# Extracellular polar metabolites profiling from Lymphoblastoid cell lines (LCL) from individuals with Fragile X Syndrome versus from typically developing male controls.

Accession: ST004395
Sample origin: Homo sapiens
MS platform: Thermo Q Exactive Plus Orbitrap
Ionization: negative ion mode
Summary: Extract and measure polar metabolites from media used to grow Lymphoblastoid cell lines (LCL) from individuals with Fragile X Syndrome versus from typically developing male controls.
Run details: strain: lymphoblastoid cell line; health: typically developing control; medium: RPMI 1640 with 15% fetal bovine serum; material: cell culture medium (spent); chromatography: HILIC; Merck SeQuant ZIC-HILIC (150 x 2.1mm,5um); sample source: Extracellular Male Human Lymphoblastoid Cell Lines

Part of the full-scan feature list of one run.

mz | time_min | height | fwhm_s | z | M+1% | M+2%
371.060 | 2.73 | 3.2e5 | 16 | - | - | -
165.978 | 2.75 | 1.4e5 | 9 | - | - | -
165.055 | 2.75 | 1.3e5 | 23 | - | - | -
228.931 | 2.75 | 6.4e4 | 33 | - | - | -
92.994 | 2.75 | 5.5e4 | 17 | - | - | -
193.069 | 2.78 | 3.9e5 | 31 | - | - | -
158.081 | 2.78 | 2.5e5 | 36 | - | - | -
162.959 | 2.78 | 1.1e5 | 35 | - | - | -
143.914 | 2.78 | 6.8e4 | 16 | - | - | -
244.985 | 2.78 | 4.9e4 | 19 | - | - | -
122.024 | 2.80 | 4.9e4 | 41 | - | - | -
76.987 | 2.82 | 8.0e4 | 7 | - | - | -
180.041 | 2.82 | 5.3e4 | 19 | - | - | -
106.043 | 2.85 | 9.8e4 | 12 | - | - | -
136.998 | 2.85 | 8.4e4 | 19 | - | - | -
107.060 | 2.85 | 5.2e4 | 26 | - | - | -
188.981 | 2.85 | 4.9e4 | 7 | - | - | -
109.028 | 2.87 | 5.4e4 | 7 | - | - | -
94.037 | 2.90 | 6.9e4 | 122 | - | - | -
139.014 | 2.90 | 6.5e4 | 15 | - | - | -
80.010 | 2.90 | 5.2e4 | 10 | - | - | -
280.132 | 2.90 | 4.9e4 | 7 | - | - | -
115.039 | 2.92 | 2.9e5 | 25 | - | - | -
110.999 | 2.92 | 6.1e4 | 57 | - | - | -
204.088 | 2.95 | 2.4e5 | 16 | - | - | -
230.104 | 2.95 | 2.1e5 | 10 | - | - | -
243.100 | 2.95 | 2.0e5 | 16 | - | - | -
255.100 | 2.95 | 1.9e5 | 7 | - | - | -
188.093 | 2.95 | 1.9e5 | 61 | - | - | -
241.084 | 2.95 | 1.7e5 | 13 | - | - | -
226.073 | 2.95 | 1.7e5 | 7 | - | - | -
227.105 | 2.95 | 1.6e5 | 3 | - | - | -
252.100 | 2.95 | 1.6e5 | 4 | - | - | -
212.057 | 2.95 | 1.6e5 | 15 | - | - | -
224.094 | 2.95 | 1.5e5 | 13 | - | - | -
229.084 | 2.95 | 1.5e5 | 7 | - | - | -
223.073 | 2.95 | 1.5e5 | 13 | - | - | -
172.051 | 2.95 | 1.3e5 | 32 | - | - | -
144.019 | 2.95 | 1.3e5 | 84 | - | - | -
215.093 | 2.95 | 1.3e5 | 17 | - | - | -
266.116 | 2.95 | 1.3e5 | 4 | - | - | -
240.089 | 2.95 | 1.2e5 | 11 | - | - | -
217.073 | 2.95 | 1.2e5 | 19 | - | - | -
189.041 | 2.95 | 1.1e5 | 19 | - | - | -
170.071 | 2.95 | 1.0e5 | 9 | - | - | -
147.055 | 2.95 | 1.0e5 | 16 | - | - | -
264.100 | 2.95 | 1.0e5 | 4 | - | - | -
154.061 | 2.95 | 9.6e4 | 19 | - | - | -
219.088 | 2.95 | 9.6e4 | 33 | - | - | -
181.051 | 2.95 | 9.1e4 | 25 | - | - | -
220.083 | 2.95 | 9.0e4 | 3 | - | - | -
119.048 | 2.95 | 8.9e4 | 13 | - | - | -
215.068 | 2.95 | 8.7e4 | 10 | - | - | -
189.089 | 2.95 | 8.6e4 | 31 | - | - | -
187.081 | 2.95 | 8.5e4 | 28 | - | - | -
197.057 | 2.95 | 8.4e4 | 28 | - | - | -
268.095 | 2.95 | 8.3e4 | 6 | - | - | -
195.067 | 2.95 | 8.1e4 | 16 | - | - | -
216.052 | 2.95 | 7.9e4 | 13 | - | - | -
238.085 | 2.95 | 7.9e4 | 3 | - | - | -
214.109 | 2.95 | 7.7e4 | 17 | - | - | -
217.084 | 2.95 | 7.7e4 | 13 | - | - | -
215.105 | 2.95 | 7.2e4 | 15 | - | - | -
231.088 | 2.95 | 6.7e4 | 3 | - | - | -
259.095 | 2.95 | 6.7e4 | 4 | - | - | -
280.095 | 2.95 | 6.7e4 | 4 | - | - | -
270.111 | 2.95 | 6.4e4 | 4 | - | - | -
206.068 | 2.95 | 6.3e4 | 13 | - | - | -
173.065 | 2.95 | 6.3e4 | 12 | - | - | -
226.084 | 2.95 | 6.2e4 | 10 | - | - | -
139.061 | 2.95 | 6.2e4 | 29 | - | - | -
168.041 | 2.95 | 6.2e4 | 17 | - | - | -
265.121 | 2.95 | 6.2e4 | 4 | - | - | -
96.044 | 2.95 | 6.1e4 | 31 | - | - | -
174.030 | 2.95 | 6.0e4 | 15 | - | - | -
234.099 | 2.95 | 5.9e4 | 5 | - | - | -
256.084 | 2.95 | 5.9e4 | 10 | - | - | -
163.025 | 2.95 | 5.8e4 | 9 | - | - | -
224.057 | 2.95 | 5.7e4 | 4 | - | - | -
199.098 | 2.95 | 5.7e4 | 17 | - | - | -
229.073 | 2.95 | 5.5e4 | 4 | - | - | -
220.064 | 2.95 | 5.3e4 | 10 | - | - | -
93.027 | 2.95 | 5.3e4 | 13 | - | - | -
308.127 | 2.95 | 5.1e4 | 4 | - | - | -
155.045 | 2.95 | 5.0e4 | 9 | - | - | -
112.998 | 2.95 | 4.9e4 | 9 | - | - | -
106.044 | 2.97 | 1.1e5 | 6 | - | - | -
106.036 | 2.97 | 8.7e4 | 15 | - | - | -
82.953 | 2.97 | 6.3e4 | 25 | - | - | -
208.062 | 2.97 | 5.8e4 | 23 | - | - | -
123.038 | 2.97 | 5.8e4 | 12 | - | - | -
124.059 | 2.97 | 5.3e4 | 12 | - | - | -
122.071 | 2.99 | 1.1e5 | 93 | - | - | -
204.124 | 2.99 | 8.1e4 | 16 | - | - | -
116.034 | 2.99 | 7.4e4 | 31 | - | - | -
123.066 | 2.99 | 5.9e4 | 31 | - | - | -
168.077 | 2.99 | 5.8e4 | 19 | - | - | -
99.055 | 2.99 | 5.0e4 | 7 | - | - | -
85.003 | 3.02 | 5.3e4 | 6 | - | - | -
200.032 | 3.02 | 5.3e4 | 10 | - | - | -
